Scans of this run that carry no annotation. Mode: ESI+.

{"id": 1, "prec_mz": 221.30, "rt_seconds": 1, "mzs": [73.57,73.57,73.58,82.99,87.39,146.77,170.39,183.67,196.54,196.57,196.62,196.65,196.67,196.70,201.92,202.00,202.08,221.29], "intensities": [76,107,42,66,65,31,30,37,102,64,321,35,70,94,140,554,141,999]}

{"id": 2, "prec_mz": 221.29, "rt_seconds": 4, "mzs": [73.58,80.49,82.99,87.36,87.39,87.41,136.53,183.67,196.54,196.57,196.62,196.67,196.70,201.64,201.91,202.00,202.08,221.29], "intensities": [158,29,61,29,53,43,28,37,104,85,321,68,101,29,154,559,143,999]}

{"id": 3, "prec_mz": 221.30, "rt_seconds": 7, "mzs": [73.58,82.99,87.36,87.39,110.50,159.02,178.80,183.61,196.54,196.62,196.70,196.78,200.24,202.00,221.30], "intensities": [144,63,45,64,28,26,24,30,94,331,108,21,23,556,999]}

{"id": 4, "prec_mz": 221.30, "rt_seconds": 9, "mzs": [66.07,73.57,73.58,73.58,82.99,87.36,87.39,87.41,183.67,196.54,196.57,196.62,196.67,196.70,201.91,202.00,202.08,221.30], "intensities": [32,45,155,75,44,33,59,47,43,107,99,319,50,103,155,552,140,999]}

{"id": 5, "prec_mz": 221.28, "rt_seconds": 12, "mzs": [50.93,53.94,54.61,67.74,72.45,73.57,77.93,82.99,87.39,192.21,194.96,196.49,196.54,196.62,196.70,201.99,221.27], "intensities": [22,27,30,26,30,124,23,61,72,28,24,40,105,323,89,568,999]}

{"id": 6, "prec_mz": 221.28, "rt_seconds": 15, "mzs": [57.94,73.03,73.58,82.99,87.39,89.93,102.14,104.97,122.09,126.60,183.68,196.54,196.62,196.70,200.84,202.00,202.35,221.29], "intensities": [18,21,175,62,76,31,22,22,24,29,43,102,325,98,26,565,30,999]}

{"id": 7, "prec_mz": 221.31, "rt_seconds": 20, "mzs": [62.94,73.58,82.99,87.39,146.05,183.08,183.68,191.10,196.54,196.62,196.70,201.91,201.99,202.08,221.31], "intensities": [19,131,56,69,24,25,37,21,121,350,86,161,563,161,999]}

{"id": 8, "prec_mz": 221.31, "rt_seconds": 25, "mzs": [52.07,68.10,73.57,82.99,87.36,87.38,89.96,96.98,113.87,121.00,124.10,156.80,183.68,196.53,196.61,196.69,201.99,221.31], "intensities": [21,22,134,62,31,56,24,26,24,25,26,27,44,88,318,122,569,999]}

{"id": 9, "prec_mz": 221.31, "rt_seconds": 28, "mzs": [63.06,73.58,82.12,82.98,87.38,89.98,113.11,153.10,153.91,183.67,196.53,196.61,196.69,201.99,221.32], "intensities": [23,109,32,68,56,29,22,26,26,35,86,322,103,560,999]}

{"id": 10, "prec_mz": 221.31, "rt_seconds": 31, "mzs": [73.58,73.58,73.58,82.98,87.39,87.41,184.84,196.54,196.57,196.62,196.67,196.70,201.91,201.99,202.07,221.27,221.30,221.32], "intensities": [131,75,44,59,73,33,34,90,77,325,61,101,157,577,150,41,999,36]}

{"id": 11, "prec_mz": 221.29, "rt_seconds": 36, "mzs": [73.57,73.58,73.58,82.99,87.38,140.63,183.66,196.53,196.57,196.61,196.66,196.69,201.91,201.99,202.07,221.27,221.29,221.32], "intensities": [33,62,154,51,73,32,36,93,77,335,64,87,161,575,161,58,999,54]}

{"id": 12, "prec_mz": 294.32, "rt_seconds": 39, "mzs": [73.57,82.98,87.36,87.38,129.24,196.48,196.53,196.56,196.61,196.66,196.69,201.91,201.99,202.07,221.28,221.30,294.29,294.32], "intensities": [132,55,43,54,32,30,107,90,323,64,128,157,572,144,48,999,467,110]}

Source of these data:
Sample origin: Actinomycetes
Study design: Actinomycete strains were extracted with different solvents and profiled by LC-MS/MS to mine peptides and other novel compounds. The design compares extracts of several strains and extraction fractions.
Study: T ISH SEVEN STRAIN MODELLING
Accession: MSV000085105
